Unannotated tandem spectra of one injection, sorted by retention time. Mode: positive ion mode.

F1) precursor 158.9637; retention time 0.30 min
90.9765 100
99.0915 4
100.0755 36
142.0971 4

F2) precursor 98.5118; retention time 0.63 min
77.9988 8
80.0495 3
81.0335 17
87.0040 100
90.9476 12
96.0092 8

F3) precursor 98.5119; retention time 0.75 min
77.9988 11
81.0335 3
87.0039 100
90.9475 14
96.0091 9

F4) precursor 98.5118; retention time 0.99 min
77.9989 9
87.0040 100
90.9475 13
96.0091 7

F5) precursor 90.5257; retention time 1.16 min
79.0179 100
88.0042 6
88.0231 49

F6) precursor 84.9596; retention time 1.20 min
84.9597 100
85.0284 9
85.0396 15
85.0471 6
85.0648 3
85.0760 14
85.0841 3

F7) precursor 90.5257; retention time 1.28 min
79.0179 100
88.0230 35

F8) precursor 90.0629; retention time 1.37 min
79.0179 100
87.0040 19
88.0043 8
88.0230 37
90.0629 12

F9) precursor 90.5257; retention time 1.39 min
79.0180 100
88.0231 40

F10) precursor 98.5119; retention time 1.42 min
77.9988 8
87.0040 100
90.9476 13
96.0091 8

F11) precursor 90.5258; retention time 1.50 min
79.0179 100
88.0231 58

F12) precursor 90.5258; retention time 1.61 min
79.0179 100
83.0574 2
88.0231 49

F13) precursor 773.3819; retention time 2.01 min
86.0599 3
86.0964 6
127.0863 10
143.1176 14
155.0812 17
159.1124 3
166.0531 13
171.1125 8
199.1072 16
240.1339 15
252.1335 3
256.1281 3
258.1439 5
263.1053 55
320.1269 18
339.2019 3
353.1811 4
417.1795 100

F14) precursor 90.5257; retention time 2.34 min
79.0179 100
88.0231 26

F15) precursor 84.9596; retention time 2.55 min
84.9597 100
85.0286 11
85.0397 25
85.0476 4
85.0760 25
85.0841 4

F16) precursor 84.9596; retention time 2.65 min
80.0942 1
84.9596 100

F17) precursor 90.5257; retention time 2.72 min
79.0180 100
88.0231 60

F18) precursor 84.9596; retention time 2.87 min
84.9596 100
85.0284 4
85.0396 22
85.0477 4
85.0648 3
85.0760 20
85.0839 4

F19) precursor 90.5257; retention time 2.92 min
75.8908 4
79.0180 100
88.0230 47

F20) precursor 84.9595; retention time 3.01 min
84.9597 100
85.0284 8
85.0396 18
85.0651 2
85.0759 13
85.0839 2

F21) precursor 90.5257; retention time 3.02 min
79.0179 100
88.0231 45

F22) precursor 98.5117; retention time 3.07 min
77.9987 3
81.0449 4
81.0699 4
82.0652 3
87.0040 100
90.9477 14
96.0093 11

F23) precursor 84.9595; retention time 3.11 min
84.9597 100
85.0284 8
85.0397 20
85.0477 3
85.0760 14
85.0838 4

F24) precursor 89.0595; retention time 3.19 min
87.0040 100

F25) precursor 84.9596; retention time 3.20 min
84.9597 100
85.0284 9
85.0396 19
85.0762 13

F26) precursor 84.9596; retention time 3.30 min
84.9597 100
85.0286 6
85.0396 22
85.0759 14
85.0839 3

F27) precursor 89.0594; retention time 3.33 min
87.0040 100

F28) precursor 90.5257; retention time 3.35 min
79.0178 100
85.9724 5
88.0231 39

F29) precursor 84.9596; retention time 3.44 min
84.9597 100
85.0284 3
85.0396 17
85.0473 3
85.0760 17
85.0843 3

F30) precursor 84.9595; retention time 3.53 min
84.9597 100
85.0286 4
85.0394 18
85.0476 2
85.0648 3
85.0761 18
85.0841 2

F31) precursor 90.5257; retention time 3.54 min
79.0179 100
88.0231 32

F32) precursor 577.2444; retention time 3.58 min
86.0962 2
89.0594 4
141.0099 2
183.0571 15
379.1659 13
393.1813 9
394.1880 79
577.2451 100

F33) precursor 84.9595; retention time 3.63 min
84.9597 100
85.0285 8
85.0396 25
85.0476 6
85.0646 3
85.0759 17

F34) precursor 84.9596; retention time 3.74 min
84.9597 100
85.0286 3
85.0397 21
85.0760 20
85.0841 3

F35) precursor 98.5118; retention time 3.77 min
77.9988 7
81.0449 5
87.0039 100
90.9478 22
94.0425 3
96.0093 10

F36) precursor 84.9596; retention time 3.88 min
84.9597 100
85.0285 5
85.0396 33
85.0479 9
85.0646 4
85.0761 32

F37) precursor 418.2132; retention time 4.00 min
91.0541 64
239.0836 2
326.1510 46
418.2138 100

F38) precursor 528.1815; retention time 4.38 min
91.0541 46
92.0261 2
116.1064 2
125.0149 2
134.0962 2
135.1036 2
382.1329 3
400.1410 1
418.1092 7
420.1243 4
436.1193 16
528.1807 100

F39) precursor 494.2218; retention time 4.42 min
91.0541 48
92.0259 1
116.1068 3
348.1721 1
366.1832 4
384.1487 2
386.1639 2
402.1435 22
458.2451 1
494.2167 100

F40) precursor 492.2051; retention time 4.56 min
91.0541 47
116.1067 2
125.0151 13
364.1672 7
366.1826 14
400.1435 30
400.1963 1
456.2292 4
492.2054 100

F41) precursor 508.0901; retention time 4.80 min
91.0541 17
92.0260 100
94.0231 25
116.1067 3
134.0962 3
135.1045 4
174.9710 2
203.0020 12
204.9993 8
217.9891 3
229.0179 2
335.0724 15
337.0696 22
375.1904 3
405.2014 5
416.1748 5
472.1135 3
508.0914 83

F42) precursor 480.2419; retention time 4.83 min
91.0540 40
116.1067 2
301.1113 1
352.2029 11
388.1795 26
444.2654 2
480.2419 100

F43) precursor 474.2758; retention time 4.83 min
91.0541 12
92.0260 100
94.0230 34
203.0017 2
204.9992 2
217.0180 3
219.0150 3
301.1112 41
303.1082 41
382.2138 9
474.2753 52

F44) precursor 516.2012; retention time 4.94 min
91.0540 44
116.1068 1
125.0150 2
337.0698 2
350.1885 2
386.1453 3
388.1604 3
390.1774 2
424.1379 28
478.2101 3
480.2174 3
516.1990 100

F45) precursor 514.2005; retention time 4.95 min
91.0541 48
116.1067 2
125.0150 2
335.0737 2
350.1885 2
384.1486 3
386.1490 7
388.1798 2
422.1407 27
476.2113 3
478.2112 7
514.1989 100

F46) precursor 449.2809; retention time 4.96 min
91.0540 22
92.0573 8
116.1067 1
269.1473 1
270.1505 1
356.2161 9
357.2193 25
449.2818 100

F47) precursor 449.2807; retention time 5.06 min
91.0540 25
92.0573 9
116.1067 1
269.1476 1
270.1507 1
356.2162 10
357.2194 28
449.2820 100

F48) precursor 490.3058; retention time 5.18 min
91.0541 26
116.1067 1
267.1506 3
398.2449 27
490.3073 100

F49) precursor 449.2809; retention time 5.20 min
91.0541 22
92.0574 8
116.1069 1
269.1473 1
270.1506 1
356.2162 9
357.2193 26
449.2819 100

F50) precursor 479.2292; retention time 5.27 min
86.0602 1
91.0542 19
92.0575 5
116.1072 1
134.0965 1
299.0953 1
300.0981 2
386.1642 8
387.1679 23
388.1787 1
479.2302 100

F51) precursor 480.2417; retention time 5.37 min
91.0540 31
125.0149 1
301.1109 4
354.2185 1
388.1796 38
480.2420 100

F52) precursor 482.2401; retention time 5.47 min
89.0596 1
91.0540 38
92.0573 1
125.0149 2
127.0120 2
227.2002 1
303.1080 2
341.3044 1
354.2191 1
356.2160 2
389.1830 1
390.1771 38
482.2397 100

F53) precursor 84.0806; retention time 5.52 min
84.0444 100
84.0808 68

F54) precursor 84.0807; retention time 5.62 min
77.1737 4
84.0808 100

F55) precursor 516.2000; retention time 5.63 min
84.0809 1
89.0596 1
91.0541 4
103.0389 1
116.1069 1
125.0151 22
127.0121 10
158.9763 1
160.9731 1
267.1507 1
301.1115 1
303.1081 2
354.2191 4
356.2162 2
388.1802 9
390.1774 18
424.1382 2
516.2007 100

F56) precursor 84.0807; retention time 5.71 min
84.0445 100
84.0557 15
84.0808 73

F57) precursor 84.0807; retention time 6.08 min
84.0445 100
84.0557 18
84.0637 16
84.0808 78

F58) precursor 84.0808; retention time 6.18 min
79.0833 4
84.0808 100

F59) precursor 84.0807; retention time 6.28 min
83.9085 3
84.0444 100
84.0639 16
84.0808 82

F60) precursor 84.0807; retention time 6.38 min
77.4392 5
84.0808 100

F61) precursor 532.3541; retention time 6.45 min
91.0541 4
119.0854 100
120.0887 37
133.0646 14
134.0680 5
263.0465 3
319.1089 6
375.1718 14
431.2343 6
487.2966 4
532.3554 4

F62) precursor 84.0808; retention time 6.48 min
84.0444 88
84.0557 21
84.0637 22
84.0808 100

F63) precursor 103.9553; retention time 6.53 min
86.0601 100
87.0441 12
103.9555 14

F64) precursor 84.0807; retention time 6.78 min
84.0444 53
84.0557 26
84.0639 18
84.0809 100

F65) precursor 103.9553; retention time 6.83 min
86.0603 100
87.0440 22

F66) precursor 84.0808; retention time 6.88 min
84.0445 39
84.0557 32
84.0638 21
84.0808 100

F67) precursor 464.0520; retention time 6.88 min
91.0539 2
95.0854 1
129.0697 5
130.0774 3
139.0306 4
155.0257 4
165.0464 7
167.0434 3
172.9918 26
174.9888 25
178.9834 1
209.0596 2
246.0443 2
248.0416 1
297.2781 49
390.3558 4
422.0042 3
464.0522 100

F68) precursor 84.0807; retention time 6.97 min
84.0444 48
84.0556 28
84.0636 24
84.0808 100

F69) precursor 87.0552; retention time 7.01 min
87.0553 100
87.0630 21
87.0916 14

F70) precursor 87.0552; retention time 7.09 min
81.3818 2
87.0553 100

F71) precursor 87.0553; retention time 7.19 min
87.0553 100
87.0630 19
87.0917 20

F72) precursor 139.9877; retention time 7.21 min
96.8566 2
98.0601 3
98.0708 3
98.9614 3
98.9837 3
108.0806 3
112.0870 5
113.0342 3
114.0886 9
116.9718 100
123.0551 3
139.9876 5

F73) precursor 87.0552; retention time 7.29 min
83.4393 3
87.0553 100

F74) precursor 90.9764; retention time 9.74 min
84.9455 9
88.0042 100
89.0018 26

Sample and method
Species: Homo sapiens
MS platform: Q Exactive
Study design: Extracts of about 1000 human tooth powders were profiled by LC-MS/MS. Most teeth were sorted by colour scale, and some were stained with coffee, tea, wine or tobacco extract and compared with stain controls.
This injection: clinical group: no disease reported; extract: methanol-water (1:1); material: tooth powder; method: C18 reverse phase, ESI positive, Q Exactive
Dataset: phase2 1000 teeth
MassIVE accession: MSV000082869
